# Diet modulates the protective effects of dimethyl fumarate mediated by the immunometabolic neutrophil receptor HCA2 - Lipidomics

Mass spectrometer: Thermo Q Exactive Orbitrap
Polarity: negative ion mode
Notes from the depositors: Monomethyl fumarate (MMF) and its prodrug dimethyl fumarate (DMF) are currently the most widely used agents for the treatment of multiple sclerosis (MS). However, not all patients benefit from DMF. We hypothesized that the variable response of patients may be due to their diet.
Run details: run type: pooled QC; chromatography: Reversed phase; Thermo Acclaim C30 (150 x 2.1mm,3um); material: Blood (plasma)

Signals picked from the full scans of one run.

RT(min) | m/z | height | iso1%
13.23 | 1548.8775 | 1.3e5 | 83
13.23 | 1850.1959 | 1.3e5 | 118
13.23 | 928.5709 | 1.2e5 | -
13.23 | 1918.1808 | 1.1e5 | 92
13.23 | 1986.1724 | 1.1e5 | -
13.23 | 1376.5091 | 1.1e5 | -
13.23 | 818.6239 | 7.1e4 | -
13.23 | 1988.1783 | 7.0e4 | -
13.23 | 1230.5018 | 6.9e4 | -
13.23 | 896.6383 | 6.6e4 | -
13.23 | 1671.2327 | 5.1e4 | -
13.29 | 798.6044 | 8.0e5 | 54
13.29 | 866.6299 | 4.6e5 | 51
13.29 | 796.5503 | 4.5e5 | 51
13.29 | 864.5367 | 2.2e5 | 41
13.29 | 932.5258 | 1.6e5 | -
13.29 | 872.6403 | 1.4e5 | -
13.29 | 1004.5572 | 1.2e5 | 42
13.29 | 1685.2430 | 1.0e5 | 76
13.29 | 1618.2628 | 1.0e5 | -
13.29 | 1672.2446 | 9.5e4 | 81
13.29 | 1808.2227 | 7.5e4 | 75
13.29 | 940.6316 | 7.3e4 | -
13.29 | 875.6178 | 6.9e4 | -
13.29 | 902.6512 | 5.8e4 | -
13.29 | 1741.2403 | 5.4e4 | -
13.29 | 1889.2044 | 5.4e4 | -
13.29 | 934.6173 | 5.0e4 | -
13.34 | 769.6252 | 8.0e5 | 48
13.34 | 965.6224 | 5.4e5 | 54
13.34 | 950.6137 | 3.5e5 | 53
13.34 | 844.5504 | 3.4e5 | 48
13.34 | 1033.6096 | 3.2e5 | 52
13.34 | 1063.5933 | 2.9e5 | -
13.34 | 790.6004 | 2.3e5 | 50
13.34 | 777.4742 | 2.2e5 | 39
13.34 | 1101.5979 | 2.1e5 | 54
13.34 | 1018.6049 | 1.7e5 | 52
13.34 | 912.5385 | 1.5e5 | 60
13.34 | 980.5247 | 1.3e5 | -
13.34 | 771.5772 | 1.1e5 | -
13.34 | 1086.5916 | 1.1e5 | 50
13.34 | 1072.5446 | 1.0e5 | 75
13.34 | 1000.5122 | 9.3e4 | -
13.34 | 1140.5316 | 9.2e4 | -
13.34 | 1052.5551 | 9.0e4 | -
13.34 | 822.6115 | 8.8e4 | -
13.34 | 848.5959 | 8.7e4 | -
13.34 | 1076.6064 | 7.3e4 | -
13.34 | 748.5309 | 6.7e4 | -
13.34 | 1008.6205 | 6.5e4 | -
13.34 | 819.6199 | 6.2e4 | -
13.34 | 911.6557 | 5.2e4 | -
13.34 | 1222.5590 | 4.7e4 | -
13.34 | 294.1800 | 3.7e4 | -
13.39 | 767.4454 | 1.6e5 | -
13.39 | 1169.5858 | 1.3e5 | 58
13.39 | 1237.5723 | 9.0e4 | -
13.39 | 878.4078 | 7.3e4 | -
13.39 | 1154.5774 | 5.5e4 | -
13.39 | 769.4445 | 4.7e4 | -
13.39 | 1111.5563 | 4.0e4 | -
13.45 | 812.5467 | 5.0e5 | 49
13.45 | 880.5343 | 2.4e5 | 50
13.45 | 948.5216 | 2.0e5 | 45
13.45 | 891.6045 | 1.1e5 | 60
13.45 | 1016.5095 | 1.1e5 | -
13.45 | 824.6215 | 8.8e4 | -
13.45 | 881.6806 | 7.6e4 | -
13.45 | 1084.4961 | 7.2e4 | -
13.45 | 820.5512 | 6.7e4 | -
13.45 | 890.4894 | 4.1e4 | -
13.45 | 714.5482 | 3.9e4 | -
13.45 | 635.5072 | 3.8e4 | -
13.49 | 1468.8945 | 7.5e5 | 84
13.49 | 888.6138 | 4.4e4 | -
13.49 | 910.6179 | 4.3e4 | -
13.53 | 842.6325 | 5.8e5 | 54
13.53 | 838.6008 | 4.2e5 | 52
13.53 | 1456.8940 | 3.4e5 | 79
13.53 | 868.6478 | 3.3e5 | -
13.53 | 722.5170 | 2.2e5 | 44
13.53 | 1381.8630 | 1.9e5 | 93
13.53 | 790.5761 | 1.3e5 | -
13.53 | 896.6879 | 1.3e5 | 59
13.53 | 940.6851 | 1.2e5 | 70
13.53 | 1449.8505 | 1.0e5 | 74
13.53 | 906.5870 | 9.3e4 | 54
13.53 | 1537.8844 | 8.7e4 | 56
13.53 | 934.6611 | 8.4e4 | 57
13.53 | 1524.8829 | 6.5e4 | 70
13.53 | 1100.8408 | 5.7e4 | 66
13.53 | 974.5752 | 5.7e4 | -
13.53 | 936.6368 | 4.8e4 | 55
13.53 | 1042.5657 | 4.3e4 | 88
13.56 | 869.6514 | 4.3e5 | 41
13.56 | 920.6493 | 3.6e5 | 51
13.56 | 1494.9103 | 3.6e5 | 89
13.56 | 988.6367 | 7.7e4 | 67
13.59 | 529.4649 | 1.5e5 | 41
13.59 | 894.6656 | 1.0e5 | 57
13.59 | 812.5856 | 9.7e4 | 48
13.59 | 612.5603 | 8.4e4 | 40
13.59 | 665.3678 | 8.1e4 | -
13.59 | 675.3967 | 6.1e4 | -
13.59 | 676.3995 | 5.5e4 | -
13.59 | 1562.8964 | 5.1e4 | 121
13.59 | 525.4336 | 3.9e4 | -
13.63 | 786.5700 | 3.0e5 | 45
13.63 | 916.6506 | 9.6e4 | 60
13.63 | 966.7003 | 5.1e4 | 64
13.63 | 566.5540 | 4.8e4 | -
13.63 | 1344.4935 | 4.7e4 | -
13.63 | 854.5561 | 4.2e4 | -
13.67 | 1276.5057 | 5.5e4 | 58
13.67 | 1209.5243 | 3.9e4 | -
13.70 | 1062.5909 | 5.3e5 | -
13.70 | 1130.5775 | 3.7e5 | 54
13.70 | 1198.5659 | 2.7e5 | 60
13.70 | 1266.5515 | 1.9e5 | 60
13.70 | 764.5636 | 1.8e5 | 53
13.70 | 1034.7410 | 1.7e5 | 61
13.70 | 1334.5389 | 1.2e5 | 68
13.70 | 1064.5972 | 1.1e5 | 26
13.70 | 1470.5157 | 6.0e4 | 66
13.70 | 896.6419 | 6.0e4 | -
13.70 | 1120.5427 | 5.8e4 | -
13.70 | 988.7355 | 5.7e4 | 70
13.70 | 1212.5818 | 5.1e4 | 63
13.70 | 1102.7273 | 4.6e4 | -
13.70 | 1256.5195 | 4.1e4 | -
13.70 | 1134.5540 | 4.0e4 | -
13.70 | 858.7144 | 4.0e4 | -
13.70 | 1740.2362 | 3.8e4 | 71
13.73 | 862.6006 | 7.2e5 | 52
13.73 | 609.5604 | 4.9e5 | 36
13.73 | 563.5545 | 1.9e5 | 42
13.73 | 626.5508 | 1.4e5 | 40
13.73 | 930.5888 | 1.4e5 | 57
13.73 | 794.5750 | 1.3e5 | 64
13.73 | 1402.5272 | 9.6e4 | 58
13.73 | 599.5315 | 9.2e4 | 44
13.73 | 805.6479 | 7.3e4 | -
13.73 | 998.5776 | 7.2e4 | 53
13.73 | 800.6126 | 6.4e4 | -
13.73 | 1066.5653 | 5.4e4 | 63
13.73 | 1079.5785 | 5.0e4 | -
13.73 | 873.6411 | 4.8e4 | -
13.73 | 1011.5885 | 4.6e4 | -
13.73 | 1147.5654 | 4.6e4 | -
13.73 | 854.6325 | 4.5e4 | -
13.73 | 1215.5530 | 4.3e4 | -
13.73 | 1538.5067 | 4.3e4 | 63
13.73 | 1077.6071 | 3.7e4 | -
13.73 | 1324.5065 | 3.6e4 | -
13.77 | 888.6293 | 4.4e4 | -
13.77 | 1026.6064 | 4.0e4 | -
13.81 | 875.6900 | 5.2e5 | 56
13.81 | 890.6326 | 4.3e5 | 61
13.81 | 870.6253 | 1.7e5 | 54
13.81 | 943.6768 | 1.3e5 | 54
13.81 | 972.5604 | 1.0e5 | 57
13.81 | 1355.8461 | 8.3e4 | 77
13.81 | 958.6200 | 7.1e4 | 61
13.81 | 1011.6660 | 6.7e4 | 57
13.81 | 1040.5491 | 6.1e4 | 73
13.81 | 815.6673 | 6.0e4 | -
13.81 | 688.5916 | 5.5e4 | -
13.81 | 1108.5367 | 4.4e4 | -
13.81 | 1387.5658 | 3.7e4 | -
13.85 | 780.6392 | 6.3e5 | 49
13.85 | 979.6396 | 4.5e5 | 54
13.85 | 1047.6274 | 3.0e5 | 56
13.85 | 904.5726 | 2.2e5 | 56
13.85 | 1115.6144 | 2.0e5 | 59
13.85 | 636.5965 | 1.4e5 | 52
13.85 | 1183.6025 | 1.3e5 | 58
13.85 | 1646.9786 | 1.2e5 | 112
13.85 | 870.6679 | 1.1e5 | -
13.85 | 894.6290 | 1.0e5 | 64
13.85 | 682.6019 | 8.7e4 | 56
13.85 | 1251.5886 | 8.1e4 | 70
13.85 | 989.5959 | 6.9e4 | 47
13.85 | 1510.9021 | 6.6e4 | 106
13.85 | 1319.5778 | 5.9e4 | 68
13.85 | 1057.5825 | 5.3e4 | -
13.90 | 1604.8685 | 6.9e5 | 86
13.90 | 783.6416 | 6.5e5 | 52
13.90 | 1672.8578 | 3.1e5 | 74
13.90 | 754.5790 | 2.8e5 | 45
13.90 | 1469.3967 | 2.2e5 | 51
13.90 | 1537.3838 | 1.6e5 | 44
13.90 | 816.6167 | 1.5e5 | 54
13.90 | 1503.3888 | 1.4e5 | -
13.90 | 962.7195 | 1.4e5 | 48
13.90 | 1550.8965 | 8.5e4 | 77
13.90 | 926.9190 | 8.0e4 | 76
13.90 | 1522.8119 | 7.9e4 | 47
13.90 | 1387.8731 | 7.3e4 | 67
13.90 | 762.5690 | 6.8e4 | -
